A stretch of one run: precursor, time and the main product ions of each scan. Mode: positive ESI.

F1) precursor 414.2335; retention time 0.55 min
85.0642/5; 86.0973/29; 87.1005/9; 103.0734/10; 105.0732/5; 123.0456/5; 124.0202/4; 126.9715/3; 130.0579/4; 132.1015/100; 133.0631/6; 133.1065/16; 136.0781/16; 137.0779/3; 158.0583/3; 160.0770/4; 165.0545/22; 168.0661/5; 171.0148/3; 175.0873/3; 182.0812/8; 188.1073/3; 189.0219/4; 191.0963/3; 196.0600/7; 198.0762/4; 206.0847/5; 216.1760/3; 233.1161/5; 246.0493/5; 254.0121/4; 267.1482/5; 268.1483/4; 285.1632/9; 303.1673/4; 367.1310/4

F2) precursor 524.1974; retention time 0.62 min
90.0351/3; 108.0796/3; 120.0569/5; 123.0434/12; 123.0677/3; 130.0509/5; 136.0751/73; 137.0812/4; 147.0447/12; 152.0695/5; 165.0544/100; 166.0573/12; 167.0620/4; 176.9047/4; 182.0803/63; 183.0836/15; 184.0839/3; 259.0092/3; 307.0829/5; 314.1284/7; 315.1201/5; 332.1319/20; 333.1389/8

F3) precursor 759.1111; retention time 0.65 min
121.0647/38; 122.0679/3; 138.0906/15; 540.0033/4; 622.0287/100; 623.0309/14

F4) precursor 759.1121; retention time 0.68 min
121.0641/37; 122.0678/6; 138.0917/13; 540.0087/4; 622.0283/100; 623.0306/15; 624.0242/4

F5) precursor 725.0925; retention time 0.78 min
86.0632/5; 87.0440/15; 87.0639/6; 103.9795/4; 104.0719/75; 105.0743/6; 130.0550/5; 131.9553/3; 179.0559/3; 235.0257/4; 296.0407/3; 306.0534/5; 323.9955/3; 334.0250/3; 391.9721/5; 437.9015/4; 455.9821/5; 483.9602/3; 530.0624/3; 540.0040/6; 557.9999/4; 621.3508/3; 622.0267/100; 623.0319/29; 624.0358/5; 637.1138/5; 639.1154/3; 644.0510/4; 651.1057/7; 652.1083/4

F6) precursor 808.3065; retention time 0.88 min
84.9195/6; 97.0649/5; 109.0300/6; 124.0733/5; 125.0587/12; 126.0969/6; 142.0864/37; 142.1680/5; 143.0656/5; 143.0890/13; 145.0457/21; 147.1154/5; 152.0581/16; 160.0977/100; 161.1002/7; 162.0249/7; 163.0603/19; 164.0676/8; 202.1053/6; 204.0576/5; 322.1488/22; 323.0798/5; 323.1503/7; 325.1102/7; 346.0581/10; 346.0875/7; 368.0342/6; 384.0130/7; 403.9078/6; 404.0237/5; 436.9366/5; 462.9651/5; 484.1933/8; 601.0448/6; 791.3027/6; 808.3033/23

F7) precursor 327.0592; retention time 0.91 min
84.0823/6; 90.0992/5; 95.0256/7; 95.0693/9; 97.0285/17; 98.9744/8; 110.0989/6; 111.8962/7; 112.0504/64; 112.0898/5; 113.0476/6; 113.9649/7; 116.0331/9; 119.0381/8; 128.0672/6; 130.0837/7; 136.0610/100; 137.0658/16; 146.0442/6; 147.1082/6; 155.1247/6; 156.9702/7; 162.0603/7; 165.1299/6; 169.0959/5; 175.0424/7; 175.1713/8; 183.0018/8; 189.0683/11; 197.0605/7; 199.9459/6; 227.9587/6; 238.1111/7; 267.9814/6; 284.9057/7; 298.1827/7

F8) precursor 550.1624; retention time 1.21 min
105.0355/5; 117.0550/5; 120.0806/16; 165.9680/6; 174.0188/6; 176.0146/52; 178.0154/6; 188.0664/5; 189.9950/5; 192.0123/9; 194.0282/9; 204.0078/7; 208.9995/5; 219.0329/5; 220.0053/28; 222.0196/28; 223.0210/6; 237.0241/6; 238.0159/45; 239.0161/12; 240.0215/5; 255.0038/6; 297.0866/5; 321.0686/8; 323.0837/5; 339.0783/40; 340.0774/10; 365.0825/5; 367.0727/44; 368.0763/9; 383.0805/6; 384.0878/7; 385.0854/100; 386.0880/24; 387.0853/15; 421.1187/5

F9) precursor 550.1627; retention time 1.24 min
97.0297/8; 112.0533/7; 120.0789/24; 152.0564/38; 162.0224/10; 166.9861/8; 174.0187/10; 176.0156/37; 178.0131/11; 188.9836/7; 192.0076/18; 194.0114/10; 206.0291/12; 207.9940/12; 208.9982/11; 220.0044/28; 221.0059/9; 221.9766/7; 222.0206/21; 238.0156/37; 239.0245/7; 240.0574/8; 254.9962/10; 323.0838/14; 326.0193/9; 339.0790/21; 366.0852/11; 367.0720/24; 368.0743/16; 372.0560/10; 383.0913/12; 384.0917/8; 384.9781/7; 385.0840/100; 386.0885/26; 387.0846/11

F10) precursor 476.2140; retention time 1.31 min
103.0535/4; 104.0587/5; 105.0712/4; 107.0528/4; 112.0500/3; 120.0803/100; 120.1079/3; 121.0845/25; 122.0859/4; 125.1077/4; 131.0461/15; 132.0536/4; 139.0395/4; 145.0417/3; 149.0595/7; 163.0394/7; 166.0877/79; 167.0909/12; 170.1086/4; 197.1183/3; 199.0727/3; 217.0775/3; 227.1131/5; 231.9813/4; 237.1275/3; 244.0893/3; 264.7657/4; 276.9752/4; 324.1532/3; 375.0327/5

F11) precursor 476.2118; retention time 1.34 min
101.0684/12; 103.0521/7; 107.0472/9; 120.0806/100; 121.0863/8; 133.0559/7; 136.0603/18; 149.0602/8; 152.0576/19; 153.0614/8; 163.0390/48; 164.0392/10; 166.0865/83; 177.0211/9; 180.0178/7; 183.1176/11; 185.1357/9; 188.0173/7; 197.1346/9; 211.0586/9; 212.1982/7; 218.0511/11; 222.0210/9; 235.9471/8; 238.0193/11; 238.9620/8; 258.9453/8; 271.8919/7; 275.9660/7; 276.9644/8; 277.0107/9; 283.0330/7; 285.0771/9; 311.0676/8; 396.1693/7; 408.2515/7

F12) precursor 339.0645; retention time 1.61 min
95.0868/7; 97.0327/11; 114.0564/8; 116.0708/15; 119.0341/17; 120.0360/5; 125.9876/9; 127.0836/10; 129.1007/6; 134.0466/8; 136.0606/100; 136.1010/5; 139.9977/5; 154.9639/6; 158.0308/8; 158.9771/10; 164.0434/6; 164.9563/5; 174.9794/10; 177.0026/8; 184.0363/6; 185.1060/6; 186.9555/6; 197.0885/7; 201.0610/7; 202.1055/6; 209.0902/7; 214.0763/5; 218.8740/7; 221.0266/7; 224.1057/6; 245.0585/6; 253.0409/6; 261.1320/6; 267.1750/6; 327.8544/6

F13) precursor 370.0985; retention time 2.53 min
86.0077/9; 97.0296/12; 106.0681/11; 109.0104/11; 109.0727/8; 110.0604/9; 114.0349/10; 120.0446/12; 128.0692/19; 136.0800/9; 142.0368/9; 144.0208/9; 152.0715/9; 155.0826/14; 156.9938/13; 158.9928/9; 162.0238/9; 166.0408/9; 178.1338/9; 179.0496/11; 182.0310/9; 185.0328/13; 186.0683/11; 186.9744/9; 188.0907/100; 189.0317/17; 189.0937/11; 190.0397/10; 200.0356/20; 202.0629/13; 206.1004/30; 207.1051/13; 231.0457/17; 234.8547/10; 281.1959/9; 311.9481/10

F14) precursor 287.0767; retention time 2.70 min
91.0511/4; 94.0415/3; 95.0253/9; 96.9730/4; 97.0291/11; 98.0308/4; 101.1065/4; 112.0511/58; 113.9650/3; 115.0894/4; 119.0331/6; 119.0708/3; 136.0619/100; 137.0617/7; 200.0024/3; 205.1011/4; 242.0341/3

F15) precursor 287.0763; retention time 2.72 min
91.0530/4; 94.0377/6; 95.0234/11; 97.0285/13; 112.0506/63; 113.0525/6; 119.0357/12; 136.0615/100; 137.0642/5

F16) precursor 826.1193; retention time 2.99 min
188.0705/38; 189.0742/6; 205.0978/19; 622.0294/100; 623.0345/14

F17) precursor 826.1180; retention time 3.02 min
188.0708/38; 189.0725/4; 205.0962/20; 622.0275/100; 623.0305/15; 624.0305/3

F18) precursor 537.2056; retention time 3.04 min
130.0685/3; 144.0801/6; 146.0609/20; 147.0623/3; 159.0930/5; 188.0702/100; 189.0727/16; 205.0969/26

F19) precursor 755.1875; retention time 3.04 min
97.0307/13; 113.0201/4; 113.0349/6; 113.0497/4; 117.0677/6; 118.0630/4; 142.0636/4; 144.0779/4; 146.0594/16; 159.0917/6; 165.0557/4; 179.0451/8; 187.8399/5; 188.0705/100; 189.0730/19; 195.0087/4; 205.0969/57; 205.1237/4; 206.0989/6; 227.0663/11; 228.0775/5; 245.0739/6; 250.0637/6; 282.1154/6; 327.0384/4; 369.1564/6; 390.0347/4; 429.0876/4; 439.0672/6; 446.0956/8; 459.9452/4; 571.0260/5; 587.3767/4; 607.0651/5; 613.0320/4; 622.0273/14

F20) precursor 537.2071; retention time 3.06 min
144.0797/6; 146.0598/17; 147.0623/4; 159.0928/7; 188.0708/100; 189.0731/12; 205.0956/21

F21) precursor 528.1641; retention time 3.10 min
130.0641/3; 132.0776/4; 143.0716/3; 144.0798/4; 146.0612/18; 147.0629/5; 159.0948/6; 188.0708/100; 188.1237/3; 189.0739/9; 190.0734/4; 205.0954/14; 227.0862/3; 260.0653/6; 278.0707/5; 341.9500/3; 436.4009/3; 460.2486/3

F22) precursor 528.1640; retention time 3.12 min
101.0705/4; 104.0506/5; 118.0643/5; 131.0684/4; 132.0808/9; 144.0760/7; 144.1045/9; 146.0585/31; 147.0723/5; 149.0222/5; 156.0367/5; 159.0890/8; 160.0744/5; 170.0308/5; 170.0696/5; 177.0635/4; 187.9356/5; 188.0256/4; 188.0708/100; 189.0725/21; 204.0607/4; 205.0949/28; 205.1500/7; 206.0981/6; 222.0596/5; 239.1156/5; 239.1465/5; 250.9358/4; 262.0808/5; 269.0374/4; 278.0078/4; 278.0742/4; 279.0099/5; 304.0069/4; 355.2210/4; 459.2597/4

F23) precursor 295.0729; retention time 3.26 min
95.0249/11; 97.0296/11; 98.9861/5; 107.0305/3; 109.0502/6; 109.0996/4; 110.0344/5; 112.0498/79; 113.0527/8; 115.0072/5; 123.0501/3; 130.0661/4; 134.0492/3; 135.0295/39; 135.0635/3; 143.0083/3; 152.0560/100; 153.0401/17; 153.0589/13; 154.0343/5; 169.0621/3; 193.0504/3; 283.8893/3

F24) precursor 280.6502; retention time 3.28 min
81.0441/4; 84.0695/5; 85.9320/4; 91.0542/4; 93.0450/4; 94.0560/4; 95.0619/5; 109.0726/4; 110.0710/100; 111.0707/8; 120.0563/4; 120.0815/4; 121.0457/5; 122.0716/12; 127.0870/11; 138.0575/4; 150.0702/7; 155.0807/7; 157.1032/4; 167.0932/20; 169.0932/4; 178.0583/7; 189.1091/4; 190.1057/4; 195.0856/33; 195.1391/4; 196.0886/4; 201.1028/9; 202.1035/6; 204.1329/4; 207.1240/14; 219.1309/4; 229.1051/8; 246.1378/6; 264.1401/5; 274.1288/6

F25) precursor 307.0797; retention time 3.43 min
97.0293/6; 110.0343/6; 119.0346/7; 135.0304/37; 136.0321/3; 136.0616/100; 137.0627/6; 152.0569/78; 153.0419/8

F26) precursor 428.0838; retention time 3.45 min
84.0824/13; 97.0282/15; 98.0311/13; 110.0384/14; 110.0721/100; 111.0397/14; 112.0497/50; 113.0578/16; 115.0841/13; 129.1016/23; 130.0517/18; 135.0319/18; 136.0610/61; 136.9280/12; 137.0647/19; 152.0559/83; 152.1402/13; 155.0906/33; 167.0955/13; 172.1487/12; 180.0950/12; 183.0825/13; 191.9940/12; 199.0472/14; 230.0499/15; 234.1423/17; 237.1321/21; 249.0977/14; 287.9750/15; 290.0096/12; 334.1958/17; 342.2145/18; 350.7381/12; 351.2320/14; 360.8746/24; 364.1830/13

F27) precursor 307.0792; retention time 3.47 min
97.0273/8; 110.0354/15; 119.0362/3; 135.0298/39; 136.0615/81; 137.0626/6; 152.0569/100; 153.0434/6

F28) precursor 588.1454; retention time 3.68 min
97.0272/13; 101.0644/4; 110.0760/4; 111.0434/8; 112.0475/4; 126.0597/4; 126.9692/5; 129.1030/11; 136.0614/100; 137.9747/4; 147.0745/4; 156.0523/4; 161.0596/5; 169.0391/4; 176.9892/3; 184.9706/3; 193.1059/4; 201.0045/5; 212.1373/7; 214.1548/3; 233.1151/3; 244.1214/4; 250.0941/4; 262.1063/3; 267.0469/4; 273.0832/4; 278.1170/4; 291.1680/4; 303.0609/5; 329.9529/4; 354.0973/3; 375.0479/4; 475.7284/4; 475.9756/4; 499.8218/4; 502.2803/4

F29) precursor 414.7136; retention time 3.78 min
84.0824/23; 112.0872/30; 113.0749/20; 115.0509/18; 115.0836/46; 116.0176/28; 120.0795/26; 122.0770/39; 129.1017/100; 130.0483/24; 143.1201/20; 147.1260/17; 155.0798/19; 155.1132/19; 157.1067/24; 162.0206/24; 163.0365/50; 171.1497/22; 172.0697/22; 172.1005/19; 181.0985/29; 183.1145/18; 186.1190/23; 195.1098/18; 210.0890/18; 217.0834/24; 220.0959/62; 222.1239/17; 225.1655/20; 241.1360/18; 245.0716/24; 245.1479/23; 291.1694/19; 338.1020/18; 346.2652/19; 350.7248/28

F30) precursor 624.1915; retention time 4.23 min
145.0284/3; 145.0482/3; 177.0544/13; 393.9695/4; 455.9861/3; 475.9918/4; 477.9887/6; 540.0052/16; 558.0181/7; 622.0285/100

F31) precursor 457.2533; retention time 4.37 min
84.0423/19; 84.0824/36; 86.0976/40; 116.0718/16; 129.1022/100; 130.0916/24; 136.0756/41; 138.0905/45; 154.0494/19; 163.0400/18; 169.1287/23; 175.0768/18; 181.0494/32; 182.1280/71; 183.1123/54; 183.1468/34; 185.1639/21; 197.1247/19; 200.1399/42; 202.0801/19; 208.1063/22; 209.0916/19; 210.1247/39; 212.1034/29; 213.1578/17; 240.1344/22; 242.1486/29; 244.1279/19; 254.1112/17; 258.1477/19; 259.0919/22; 263.0722/20; 301.1795/20; 323.2072/26; 358.1673/26; 386.1619/17

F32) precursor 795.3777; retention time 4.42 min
84.0441/3; 129.1016/3; 147.1157/3; 153.0860/4; 189.1261/4; 207.1372/6; 208.1342/3; 209.1526/7; 227.1611/4; 246.1803/3; 319.0571/3; 405.1729/91; 406.1764/29; 407.1746/8; 409.1025/4; 409.1831/100; 410.1837/26; 411.1903/29; 412.1732/6; 412.2054/9; 413.1774/5; 417.7619/4; 421.1371/3; 437.1078/6; 438.1103/3; 439.1065/4; 602.3385/4; 602.8439/7; 683.3806/4

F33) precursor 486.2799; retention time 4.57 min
84.0441/44; 84.0803/40; 87.0554/36; 89.0731/51; 102.0549/33; 129.1006/73; 141.0667/33; 147.1133/40; 155.0791/37; 157.0971/32; 159.0765/54; 166.0491/93; 169.1314/47; 183.0762/100; 183.1123/68; 187.0706/76; 197.1253/47; 198.1337/40; 200.1019/98; 200.1393/68; 201.1225/32; 207.0621/32; 211.1077/34; 222.1123/96; 226.0840/33; 227.1398/39; 244.0960/43; 256.0911/33; 260.1977/60; 283.1010/33; 286.1403/57; 301.1115/87; 414.1968/55; 468.2378/52; 469.2499/32; 482.2580/39

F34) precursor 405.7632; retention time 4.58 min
84.0784/12; 85.0826/7; 86.0972/6; 101.0722/7; 107.0513/7; 110.0712/11; 112.0869/7; 119.0519/9; 120.0795/41; 120.1143/7; 121.0843/8; 123.0493/8; 129.1022/100; 129.1354/8; 130.0896/12; 136.0748/28; 147.1293/13; 158.0904/11; 165.0507/7; 166.0613/7; 175.0349/7; 183.1503/8; 189.0246/7; 193.0961/13; 207.0627/15; 217.0789/9; 222.1143/21; 237.1317/8; 242.1505/10; 242.1823/7; 243.1694/27; 257.1620/6; 260.1938/15; 276.1759/11; 280.1067/7; 389.2539/7

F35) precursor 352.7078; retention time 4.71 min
91.0562/6; 95.0867/3; 112.0849/6; 113.0734/5; 115.0869/5; 119.0482/8; 133.0677/4; 136.0759/100; 137.0775/7; 143.0788/5; 163.0395/3; 175.1164/4; 183.1514/3; 185.1042/17; 193.0970/19; 193.1351/4; 194.0980/4; 194.1288/6; 195.1119/9; 209.1400/3; 212.1407/3; 225.1702/5; 237.1360/10; 254.1606/11; 255.1631/4; 271.1749/6; 272.1736/6; 288.2022/3; 298.1883/3

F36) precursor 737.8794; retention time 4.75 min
120.0801/9; 129.1012/15; 133.0587/8; 171.0749/4; 171.1122/10; 186.1225/6; 199.1061/7; 213.0877/15; 217.1343/18; 218.1324/4; 230.1134/100; 231.1151/14; 243.1436/4; 245.1261/7; 250.1132/4; 287.1682/6; 299.2044/4; 300.1112/5; 329.1798/5; 343.1978/5; 346.1852/6; 415.1903/5; 457.2750/5; 493.2469/4; 511.2004/5; 536.3219/4; 557.7786/4; 562.2514/5; 609.3228/4; 609.8345/7; 622.0469/5; 623.3307/4; 664.3387/9; 664.8359/8; 684.4017/9; 737.8776/49

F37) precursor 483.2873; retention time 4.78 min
102.0563/9; 126.0553/20; 129.1028/40; 136.0751/5; 144.0678/12; 154.0500/4; 157.0965/6; 167.0786/7; 169.1337/100; 170.1362/13; 171.0766/15; 177.0541/10; 181.0613/5; 185.0907/6; 189.0872/18; 197.1280/59; 198.1298/11; 199.0690/8; 222.1127/4; 226.1552/46; 227.1567/11; 231.1698/13; 250.1187/4; 254.1498/5; 296.1232/9; 303.1351/4; 307.2147/4; 315.1350/9; 325.2218/5; 328.2222/52; 329.2266/16; 353.2176/10; 381.1428/5; 422.2730/8; 447.1743/4; 456.3178/4

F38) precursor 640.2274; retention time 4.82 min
127.0859/5; 129.1011/24; 142.1160/5; 145.0608/10; 157.0899/6; 165.0764/6; 173.1311/5; 185.0979/6; 186.1257/5; 189.0309/5; 200.1365/6; 213.1580/6; 216.1322/5; 222.1140/6; 233.0545/7; 264.1384/5; 287.1404/6; 287.2196/5; 289.1571/5; 302.1237/7; 304.1732/8; 308.0898/8; 315.1335/100; 316.1391/19; 317.0790/8; 325.2237/6; 333.1441/53; 334.1472/14; 350.2240/5; 357.2136/5; 396.2286/8; 414.2077/6; 555.2441/6; 575.8166/5; 577.3558/5; 578.9891/6

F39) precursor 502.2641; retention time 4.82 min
84.0428/23; 86.0984/26; 117.1050/29; 120.0801/81; 121.0805/27; 129.1010/100; 130.0506/32; 136.0713/27; 137.0561/25; 142.0954/24; 143.1154/23; 147.0768/22; 159.0780/30; 169.0956/24; 169.1336/62; 171.1132/23; 175.1187/45; 177.0342/22; 186.1234/28; 187.0724/64; 197.1276/31; 203.0668/25; 217.1340/24; 219.1498/34; 224.1017/23; 229.1543/57; 230.1597/23; 244.0931/23; 247.1455/27; 257.1614/22; 270.1073/24; 284.0925/31; 296.1973/23; 302.0969/29; 303.2001/29; 421.2507/29

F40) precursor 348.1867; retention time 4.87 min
112.1123/6; 123.0443/100; 124.0483/8; 129.1371/4; 137.0596/5; 165.0548/16; 177.0549/3; 222.1122/62; 223.1168/9; 293.1860/16; 294.1908/4

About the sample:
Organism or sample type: Solanum tuberosum
MS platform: maXis Impact
Preparation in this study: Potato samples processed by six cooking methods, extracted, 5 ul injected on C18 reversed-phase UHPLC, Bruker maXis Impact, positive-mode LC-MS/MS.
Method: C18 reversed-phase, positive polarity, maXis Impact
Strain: Atlantic
Material: potato tuber
Treatment: Microwaved
Flesh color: White
Project: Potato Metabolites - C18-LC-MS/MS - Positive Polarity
